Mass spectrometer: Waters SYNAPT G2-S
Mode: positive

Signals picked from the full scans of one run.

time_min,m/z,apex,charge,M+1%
19.93,327.378,3.3e2,-,-
19.93,529.511,3.1e2,-,-
19.93,570.450,3.0e2,-,-
19.93,502.486,2.7e2,-,-
19.95,247.035,5.3e2,-,-
19.95,404.091,3.2e2,-,-
19.95,283.046,2.8e2,-,-
19.95,542.554,2.8e2,-,-
19.97,692.591,5.2e2,-,-
19.97,310.164,3.0e2,-,-
19.98,357.063,4.1e2,-,-
20.00,411.137,2.8e2,-,-
20.02,289.068,5.8e2,-,-
20.02,614.178,3.9e2,-,-
20.02,288.086,3.6e2,-,-
20.02,332.303,3.6e2,-,-
20.02,522.596,3.3e2,-,-
20.04,763.213,4.5e2,-,-
20.04,139.986,3.3e2,-,-
20.05,374.372,3.7e2,-,-
20.07,615.167,2.7e2,-,-
20.09,240.229,5.6e2,-,-
20.09,214.250,3.1e2,-,-
20.09,165.111,2.8e2,-,-
20.12,144.100,4.9e2,-,-
20.12,614.164,3.0e2,-,-
20.14,333.054,4.0e2,-,-
20.14,783.143,3.1e2,-,-
20.14,213.110,2.9e2,-,-
20.16,376.352,5.9e2,-,-
20.16,288.085,4.5e2,-,-
20.18,473.128,6.5e2,-,-
20.18,703.530,5.8e2,-,-
20.18,666.586,4.6e2,-,-
20.18,651.557,3.9e2,-,-
20.18,783.131,3.2e2,-,-
20.18,705.604,3.1e2,-,-
20.20,689.196,4.5e2,-,-
20.20,178.871,3.6e2,-,-
20.20,401.261,3.1e2,-,-
